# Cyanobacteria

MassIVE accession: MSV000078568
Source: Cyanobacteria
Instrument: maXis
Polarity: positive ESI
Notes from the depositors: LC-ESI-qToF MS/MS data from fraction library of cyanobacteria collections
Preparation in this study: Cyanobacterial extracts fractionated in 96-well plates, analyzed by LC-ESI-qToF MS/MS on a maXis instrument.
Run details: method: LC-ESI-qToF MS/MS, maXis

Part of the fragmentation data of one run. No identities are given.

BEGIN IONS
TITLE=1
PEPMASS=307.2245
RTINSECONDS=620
95.095 11
97.071 11
105.068 10
109.101 12
137.134 12
149.134 10
157.122 10
181.161 12
193.156 14
195.100 11
199.172 19
238.909 13
245.224 28
261.227 13
263.235 21
264.244 12
305.165 20
307.222 100
END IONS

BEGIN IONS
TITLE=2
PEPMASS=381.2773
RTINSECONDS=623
104.917 7
169.895 6
183.079 6
184.889 6
217.003 6
226.949 7
242.925 8
243.937 6
307.230 6
309.211 6
317.239 6
332.194 6
334.235 6
343.335 7
360.029 6
378.254 9
379.263 10
381.277 100
END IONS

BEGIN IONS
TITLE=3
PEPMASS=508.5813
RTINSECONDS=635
208.261 1
213.121 1
226.951 3
232.122 1
242.286 1
257.305 1
306.885 1
344.859 1
371.172 1
390.665 1
415.035 1
438.785 1
442.868 1
481.126 1
492.539 1
505.325 1
506.563 1
508.580 100
END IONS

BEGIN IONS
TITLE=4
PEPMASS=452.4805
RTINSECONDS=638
125.060 8
135.116 8
195.025 9
226.951 9
238.909 8
256.266 10
259.021 8
270.325 11
288.921 8
317.900 9
384.062 8
385.177 10
386.263 9
388.843 10
412.982 8
448.267 9
450.381 9
452.480 100
END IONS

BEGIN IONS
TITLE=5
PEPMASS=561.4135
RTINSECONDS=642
113.113 4
158.964 3
226.956 3
270.274 4
292.024 3
305.206 4
343.287 4
373.199 3
423.905 3
444.889 4
446.844 3
465.371 4
492.345 3
506.561 6
514.376 4
527.326 4
559.382 14
561.411 100
END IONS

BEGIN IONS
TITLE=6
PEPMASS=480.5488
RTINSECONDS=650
142.999 2
175.957 2
226.953 3
227.104 2
242.286 2
252.049 2
256.302 3
270.322 2
372.980 2
382.359 2
389.244 2
439.137 2
441.128 3
441.298 11
442.298 3
466.085 2
478.315 3
480.551 100
END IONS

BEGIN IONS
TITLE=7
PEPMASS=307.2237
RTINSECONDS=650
170.958 7
224.097 7
305.167 19
305.287 15
307.225 100
END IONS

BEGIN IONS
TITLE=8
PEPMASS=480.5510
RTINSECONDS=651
116.051 2
151.152 1
242.280 2
297.931 1
338.071 2
345.892 1
347.189 2
369.180 1
389.935 1
405.373 1
439.199 2
441.126 1
441.297 19
441.370 2
442.298 4
447.084 1
477.312 2
480.550 100
END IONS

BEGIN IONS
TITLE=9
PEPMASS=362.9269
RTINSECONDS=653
90.975 6
106.949 7
128.107 6
135.059 5
154.959 6
158.963 51
159.968 9
184.890 6
226.953 100
227.101 5
228.952 5
252.874 5
317.193 6
319.056 5
320.865 6
360.250 8
360.338 9
361.237 9
END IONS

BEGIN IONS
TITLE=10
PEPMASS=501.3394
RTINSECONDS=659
90.976 8
158.964 17
164.935 8
182.127 8
184.890 9
185.896 9
218.998 7
226.951 100
235.124 9
263.184 8
320.857 9
362.926 20
388.856 10
430.917 7
434.916 8
435.361 8
499.364 10
501.337 18
END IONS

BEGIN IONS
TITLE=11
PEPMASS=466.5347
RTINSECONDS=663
129.128 5
191.104 5
211.208 5
226.950 8
227.954 7
243.285 6
282.318 6
284.808 6
294.950 7
330.886 6
347.170 5
352.807 6
463.300 13
463.356 5
464.230 5
464.295 7
464.519 11
466.535 100
END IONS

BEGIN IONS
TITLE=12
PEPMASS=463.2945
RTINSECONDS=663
135.121 23
158.964 85
163.113 24
182.159 22
214.246 23
226.953 72
234.997 23
242.277 23
294.957 24
320.869 25
326.872 20
341.170 21
348.979 24
362.333 26
418.221 20
423.156 30
441.308 27
463.291 100
END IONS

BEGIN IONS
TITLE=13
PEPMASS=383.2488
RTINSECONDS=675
114.089 8
161.040 14
203.085 9
245.132 8
249.181 11
256.259 9
259.144 13
261.149 13
286.163 8
313.203 10
315.210 24
317.206 10
341.383 8
342.220 100
343.223 31
344.218 58
345.211 11
345.244 10
END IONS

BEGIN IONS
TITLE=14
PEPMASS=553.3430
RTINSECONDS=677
203.119 2
209.023 4
226.947 2
253.053 4
309.127 2
362.934 2
385.153 4
441.220 17
442.222 4
474.678 3
497.279 100
498.282 39
499.285 7
515.278 3
516.287 3
538.298 6
550.623 6
551.633 3
END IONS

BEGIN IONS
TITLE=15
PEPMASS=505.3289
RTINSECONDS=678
138.056 19
172.115 19
256.262 18
256.298 27
258.718 20
263.066 100
264.073 35
269.305 19
284.308 24
291.134 18
361.318 18
436.986 18
463.133 18
487.305 18
502.352 21
503.315 35
503.394 30
503.437 55
END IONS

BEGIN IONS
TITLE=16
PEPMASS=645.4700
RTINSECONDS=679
138.028 10
211.053 12
226.955 14
421.290 10
426.265 12
478.362 20
479.378 12
507.360 15
517.385 12
518.394 44
519.398 19
547.391 10
627.458 24
628.463 13
631.622 9
642.464 9
643.490 14
645.468 100
END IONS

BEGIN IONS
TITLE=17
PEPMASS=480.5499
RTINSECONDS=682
120.089 4
172.981 4
189.054 5
211.043 4
255.994 5
256.310 4
279.100 5
282.877 4
296.336 4
308.208 4
331.842 3
343.055 4
439.314 4
440.142 4
441.295 12
441.876 4
478.406 4
480.549 100
END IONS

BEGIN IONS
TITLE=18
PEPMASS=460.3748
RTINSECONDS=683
49.072 5
86.075 5
158.968 12
182.078 100
183.083 13
184.882 4
200.108 5
213.886 5
226.921 6
226.951 22
228.904 5
256.970 5
263.210 5
360.796 4
415.210 6
418.273 5
457.313 14
458.318 10
END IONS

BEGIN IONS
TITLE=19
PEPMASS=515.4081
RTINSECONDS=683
191.107 3
193.119 57
194.123 19
195.123 3
235.134 3
237.110 58
238.108 7
244.933 4
269.214 3
271.314 4
292.262 3
310.907 3
362.931 4
379.911 4
471.315 3
471.786 3
472.093 3
515.407 100
END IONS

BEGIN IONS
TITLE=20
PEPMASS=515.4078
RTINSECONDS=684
117.014 1
151.037 1
193.120 47
194.122 6
195.132 1
203.093 1
226.950 3
237.057 1
237.110 44
238.112 7
277.798 1
362.918 1
438.902 1
471.420 1
476.373 1
477.300 1
512.827 1
515.408 100
END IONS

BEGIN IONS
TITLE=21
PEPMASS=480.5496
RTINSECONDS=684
157.127 5
226.250 5
226.953 7
228.230 6
242.925 6
243.282 6
312.088 5
315.179 6
351.284 7
413.281 5
433.138 5
441.303 14
443.388 5
450.448 6
456.832 5
478.541 5
478.715 5
480.549 100
END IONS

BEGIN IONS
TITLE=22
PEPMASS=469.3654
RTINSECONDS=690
109.102 1
116.053 1
127.118 1
132.990 1
172.116 2
265.960 2
274.699 1
377.940 1
395.683 1
438.765 1
466.321 2
466.407 1
466.533 16
467.285 2
467.377 2
467.538 14
467.780 3
469.366 100
END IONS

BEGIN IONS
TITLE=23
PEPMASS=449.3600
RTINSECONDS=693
107.964 12
128.951 14
161.096 12
182.898 13
205.080 13
226.958 12
227.098 12
227.959 12
242.299 16
242.928 14
243.944 14
259.022 13
261.015 13
277.218 15
282.090 13
322.868 11
402.329 14
449.360 100
END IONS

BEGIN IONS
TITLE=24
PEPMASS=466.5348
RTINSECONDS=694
141.130 12
145.821 12
158.960 10
174.116 9
188.078 9
191.065 8
216.139 11
217.880 10
226.950 25
264.924 8
329.240 8
362.931 9
399.209 11
430.921 10
448.397 9
463.767 9
464.514 21
466.536 100
END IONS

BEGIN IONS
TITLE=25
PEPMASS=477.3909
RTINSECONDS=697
204.101 8
226.954 16
228.227 7
242.280 20
256.274 8
340.953 8
407.114 9
433.457 8
439.131 11
474.388 5
474.475 10
474.818 8
475.090 6
475.327 11
475.476 8
477.388 100
END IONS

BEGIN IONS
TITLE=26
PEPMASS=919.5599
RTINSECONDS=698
158.962 29
226.950 100
242.923 20
243.940 19
345.155 20
362.924 29
476.254 20
494.576 29
504.301 19
506.225 18
506.372 19
507.564 20
789.981 24
826.767 19
833.585 20
886.513 23
904.542 22
919.551 51
END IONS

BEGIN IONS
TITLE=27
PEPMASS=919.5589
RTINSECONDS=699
158.970 28
226.950 100
228.955 39
245.151 21
362.923 24
401.958 24
469.316 21
494.570 42
503.245 34
522.587 37
537.247 27
559.545 29
592.298 23
651.861 21
661.484 21
786.628 30
789.977 49
919.562 61
END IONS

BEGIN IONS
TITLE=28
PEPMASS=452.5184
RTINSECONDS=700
106.020 5
184.887 5
197.121 4
226.956 5
228.270 5
242.286 5
254.282 6
259.024 4
293.314 5
323.272 5
353.098 4
449.337 4
449.367 5
450.355 4
450.511 3
452.515 100
END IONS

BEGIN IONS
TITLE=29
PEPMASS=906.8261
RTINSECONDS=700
226.951 100
294.940 15
362.924 32
430.917 19
494.565 18
515.239 16
523.603 17
566.891 24
606.277 23
607.280 16
625.258 20
634.872 17
702.866 18
770.846 26
771.844 15
838.831 17
903.566 51
904.561 34
END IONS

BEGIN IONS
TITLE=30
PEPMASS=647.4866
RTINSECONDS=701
226.951 19
477.352 7
478.356 7
507.360 7
508.380 5
517.381 7
518.393 25
519.394 5
550.376 5
559.397 39
560.405 12
629.470 23
630.477 16
631.489 5
632.482 5
644.598 6
645.473 5
647.485 100
END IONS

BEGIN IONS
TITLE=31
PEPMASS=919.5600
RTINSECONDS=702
158.966 28
226.951 73
330.932 29
362.923 51
430.904 27
435.240 37
494.563 33
495.559 37
538.267 41
578.258 28
596.821 32
620.309 27
721.394 32
789.993 29
815.540 29
842.302 27
902.526 32
919.560 100
END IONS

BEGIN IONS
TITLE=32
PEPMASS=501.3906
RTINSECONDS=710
90.976 7
158.964 14
163.034 6
226.951 100
249.021 5
294.938 9
295.935 5
301.179 6
346.169 7
362.928 34
388.850 5
409.442 5
430.915 5
435.240 6
457.355 5
498.498 6
499.364 6
501.389 33
END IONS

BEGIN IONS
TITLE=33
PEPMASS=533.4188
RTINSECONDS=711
107.048 11
120.991 12
158.963 19
225.126 11
226.949 40
261.067 11
276.784 11
279.196 18
282.335 12
443.484 11
453.800 11
530.529 20
530.590 10
531.397 31
531.442 19
531.480 14
531.532 17
533.418 100
END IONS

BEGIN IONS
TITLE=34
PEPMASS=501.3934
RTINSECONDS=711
158.964 12
159.966 6
226.951 100
227.952 14
233.021 7
267.034 6
294.934 15
316.300 8
320.866 16
362.927 30
430.907 7
473.474 8
498.303 6
498.569 6
498.743 6
498.814 7
499.368 13
501.389 9
END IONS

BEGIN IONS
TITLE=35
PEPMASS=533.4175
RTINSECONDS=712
158.964 5
226.952 25
232.945 3
279.196 3
294.936 3
362.927 6
398.365 3
430.915 4
489.349 3
502.883 2
507.820 3
530.463 2
530.528 7
531.347 5
531.399 4
531.491 3
531.532 6
533.417 100
END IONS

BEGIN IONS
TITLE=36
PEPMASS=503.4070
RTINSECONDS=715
162.945 2
182.076 2
227.149 2
228.962 2
320.866 2
388.851 2
404.412 2
423.315 2
429.278 2
434.988 2
456.424 2
483.474 2
500.523 3
501.106 2
501.345 2
501.386 2
501.520 6
503.406 100
END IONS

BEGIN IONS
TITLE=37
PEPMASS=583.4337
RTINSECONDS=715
158.966 6
220.137 7
243.950 6
279.194 100
280.193 24
282.314 6
328.228 10
340.365 6
364.944 7
378.926 6
379.911 6
430.911 9
492.547 10
580.563 7
580.643 18
581.438 10
581.636 8
583.433 68
END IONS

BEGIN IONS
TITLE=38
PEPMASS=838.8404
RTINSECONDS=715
158.962 9
226.951 100
228.949 6
244.058 6
294.945 9
362.931 17
430.913 15
498.896 8
566.890 25
566.943 6
634.879 35
635.887 9
672.428 6
702.863 26
704.863 7
770.825 8
835.679 7
835.725 6
END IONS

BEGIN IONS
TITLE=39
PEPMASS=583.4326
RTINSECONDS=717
94.963 10
226.951 15
242.922 11
273.196 9
279.193 100
280.199 19
282.311 15
327.218 16
327.246 12
362.929 15
447.927 10
493.540 10
536.594 10
579.916 9
580.412 9
580.636 24
581.645 11
583.432 60
END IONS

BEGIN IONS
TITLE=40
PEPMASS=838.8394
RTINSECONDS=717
158.963 9
215.075 4
226.953 100
227.952 6
362.924 9
430.919 10
431.926 4
466.295 6
471.099 5
498.905 9
566.888 26
634.875 10
658.484 5
670.520 4
702.858 31
703.882 4
749.619 5
770.855 11
END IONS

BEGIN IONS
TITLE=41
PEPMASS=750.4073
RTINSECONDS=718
156.011 8
226.950 10
269.952 7
389.840 8
393.247 8
494.562 17
515.889 9
522.582 10
538.819 8
544.920 9
635.872 8
694.368 10
709.379 100
710.385 40
711.379 50
712.384 21
746.840 11
747.507 9
END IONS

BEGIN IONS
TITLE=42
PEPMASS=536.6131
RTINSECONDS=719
165.127 4
254.290 6
282.307 4
284.298 10
284.340 5
294.280 5
350.366 6
441.286 5
447.222 5
471.116 5
471.302 5
492.553 9
520.538 5
533.349 5
533.420 8
533.819 5
534.580 6
536.612 100
END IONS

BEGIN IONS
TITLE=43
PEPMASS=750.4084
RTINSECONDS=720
158.968 7
306.892 7
315.182 8
337.098 8
362.930 10
379.907 8
388.847 8
393.827 7
494.564 12
499.107 7
530.415 10
619.487 7
693.348 11
709.377 100
710.384 66
711.376 55
712.385 16
746.846 9
END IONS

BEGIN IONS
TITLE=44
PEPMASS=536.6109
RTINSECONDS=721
131.091 7
159.971 7
172.139 8
198.221 8
226.952 13
240.264 7
256.262 7
268.303 7
284.285 7
366.119 7
434.261 8
471.807 8
520.577 7
533.782 7
534.314 9
534.453 8
534.568 13
536.610 100
END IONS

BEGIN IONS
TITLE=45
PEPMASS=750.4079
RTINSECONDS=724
226.947 3
242.923 2
509.586 2
654.318 2
693.348 6
694.340 4
695.351 4
709.380 100
709.473 2
710.211 2
710.383 45
710.954 2
711.381 54
712.381 23
713.383 3
746.847 3
748.857 2
750.407 3
END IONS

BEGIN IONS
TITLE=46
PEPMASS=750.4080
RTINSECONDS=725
226.951 2
362.916 1
494.563 1
653.315 2
654.314 2
693.347 5
694.351 3
695.346 2
709.379 100
710.195 1
710.384 40
710.666 1
711.379 52
712.383 20
713.384 2
747.846 1
750.403 3
END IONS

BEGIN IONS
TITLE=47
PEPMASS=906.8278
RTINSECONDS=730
226.951 100
294.940 15
362.927 41
430.915 22
494.565 18
503.228 15
538.259 14
565.248 23
577.262 11
625.270 14
634.877 47
661.305 20
702.865 26
704.854 13
770.855 29
771.859 14
903.559 49
904.556 32
END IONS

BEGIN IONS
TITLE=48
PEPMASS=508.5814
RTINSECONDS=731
226.952 4
256.299 3
298.921 2
366.180 1
372.249 1
434.875 1
435.199 1
439.137 1
441.306 2
465.392 1
466.503 2
492.548 2
501.328 2
505.333 1
505.537 1
506.367 1
506.563 4
508.580 100
END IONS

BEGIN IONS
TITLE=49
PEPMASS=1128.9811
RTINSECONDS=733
159.046 4
226.950 11
294.943 4
430.918 5
447.906 6
453.266 5
466.286 4
466.342 4
466.534 100
466.656 4
467.537 36
468.536 13
535.239 4
685.433 4
686.435 5
774.706 4
906.830 5
1128.977 15
END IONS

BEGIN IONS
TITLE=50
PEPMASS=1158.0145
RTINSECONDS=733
158.965 4
226.956 3
362.920 5
430.922 4
494.242 3
494.565 100
494.661 3
495.517 3
495.571 35
495.667 4
496.460 4
496.573 6
497.578 4
498.399 4
498.905 4
685.428 3
1008.837 3
1158.018 10
END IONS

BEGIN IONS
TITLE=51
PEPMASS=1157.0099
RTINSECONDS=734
226.949 6
492.544 4
493.520 3
494.506 3
494.564 100
495.568 46
496.570 12
497.395 4
498.901 5
500.522 3
634.858 3
685.442 5
1009.797 3
1116.790 3
1118.766 3
1120.304 3
1128.720 3
1157.001 8
END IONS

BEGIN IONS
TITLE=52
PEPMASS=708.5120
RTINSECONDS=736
226.950 15
439.199 17
440.208 6
495.266 42
496.267 20
497.273 7
551.328 26
552.333 17
607.390 15
608.393 9
663.455 90
664.458 31
665.457 8
704.433 5
705.424 10
705.478 5
706.473 5
708.509 100
END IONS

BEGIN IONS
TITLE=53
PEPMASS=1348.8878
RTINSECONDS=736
226.951 6
339.055 2
366.313 2
430.910 4
634.876 2
685.183 2
685.434 100
686.071 2
686.187 2
686.437 62
687.440 20
688.443 3
703.428 3
704.440 2
726.455 5
727.451 2
940.832 2
1348.880 13
END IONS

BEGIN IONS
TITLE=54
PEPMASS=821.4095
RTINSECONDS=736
157.102 7
161.105 13
162.105 6
163.120 7
226.948 12
234.185 6
362.926 15
430.910 8
494.555 8
498.907 8
563.412 8
651.921 6
663.463 6
685.429 100
686.434 35
687.436 10
688.444 13
819.679 6
END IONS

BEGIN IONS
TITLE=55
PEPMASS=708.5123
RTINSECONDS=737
226.950 6
362.933 6
439.204 17
440.202 7
495.262 57
496.267 14
551.331 24
552.328 9
607.386 17
608.401 9
663.452 88
664.456 41
665.464 12
666.469 5
704.417 6
705.437 6
706.484 5
708.512 100
END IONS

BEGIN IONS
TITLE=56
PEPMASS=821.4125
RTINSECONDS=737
154.103 9
155.130 8
157.091 9
226.950 24
362.922 10
430.912 10
511.352 9
512.324 9
526.933 11
575.213 8
594.655 10
683.050 9
685.436 100
686.437 55
687.453 8
692.974 8
749.378 9
806.627 8
END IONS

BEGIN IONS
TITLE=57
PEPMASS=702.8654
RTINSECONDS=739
158.963 17
158.991 8
226.952 100
227.954 10
228.955 12
289.098 9
362.925 33
375.220 9
430.914 61
431.923 13
495.271 10
498.901 13
551.323 9
566.893 9
634.885 8
635.887 12
663.456 15
700.623 9
END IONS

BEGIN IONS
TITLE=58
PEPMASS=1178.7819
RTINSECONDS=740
226.947 49
242.919 15
362.928 27
363.049 10
430.913 27
498.906 16
517.487 12
522.388 13
522.597 100
523.601 23
567.953 9
685.427 21
686.430 11
702.861 12
906.834 10
908.840 10
1042.806 28
1110.802 13
END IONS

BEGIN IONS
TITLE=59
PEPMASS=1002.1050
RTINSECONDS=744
158.962 13
220.113 7
226.952 28
226.993 8
290.967 9
294.934 10
361.367 8
362.930 16
377.162 7
494.514 7
494.565 57
495.569 24
497.575 8
522.597 100
522.682 7
523.595 24
702.863 8
792.893 8
END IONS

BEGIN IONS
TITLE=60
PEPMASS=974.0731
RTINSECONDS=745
158.964 22
226.952 100
294.935 19
362.926 46
430.910 41
466.533 76
467.535 44
468.540 15
494.565 85
495.566 31
496.572 11
508.534 13
566.886 17
634.878 11
702.863 13
838.845 13
839.869 10
906.817 20
END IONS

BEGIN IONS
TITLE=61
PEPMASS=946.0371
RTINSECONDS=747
172.902 6
226.951 24
269.096 6
305.001 6
312.017 6
336.926 8
362.923 12
363.920 8
430.910 9
438.514 9
465.293 6
466.533 100
467.537 33
468.537 8
494.561 9
634.885 6
672.907 6
875.717 7
END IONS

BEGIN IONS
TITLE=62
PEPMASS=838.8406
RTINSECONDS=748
158.966 13
226.952 100
230.950 6
248.156 7
291.168 6
353.308 6
362.929 13
363.937 9
430.917 17
437.185 6
498.898 7
566.889 36
634.883 23
635.899 6
702.862 34
702.960 6
770.844 9
835.995 6
END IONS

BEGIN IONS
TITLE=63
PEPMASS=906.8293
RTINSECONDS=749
158.962 11
226.951 100
227.953 11
294.937 9
362.929 22
430.917 17
498.906 17
566.886 10
575.263 24
576.266 18
634.875 25
636.887 8
661.300 8
702.871 15
770.856 21
771.856 10
903.568 9
904.567 9
END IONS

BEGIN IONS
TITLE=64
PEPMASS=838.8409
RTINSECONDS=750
158.963 43
159.966 7
226.952 100
286.117 6
294.942 6
301.187 6
360.252 6
362.929 16
365.176 6
430.909 24
431.919 8
498.906 14
498.953 5
566.893 28
632.880 6
634.875 14
634.960 6
702.865 30
END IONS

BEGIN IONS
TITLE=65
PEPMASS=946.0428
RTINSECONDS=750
226.952 9
294.926 5
336.919 6
342.871 4
430.918 7
441.288 6
466.535 100
467.537 34
468.539 12
468.679 4
480.515 6
495.589 4
498.896 4
501.900 5
651.882 4
702.880 5
812.822 5
877.248 4
END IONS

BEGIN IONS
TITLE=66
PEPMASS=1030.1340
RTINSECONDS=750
191.071 4
216.918 4
226.951 17
227.963 4
247.090 4
398.852 3
430.912 8
456.843 4
494.554 4
518.788 4
522.595 100
522.679 4
523.285 5
523.604 25
524.607 6
553.897 4
582.834 4
890.526 4
END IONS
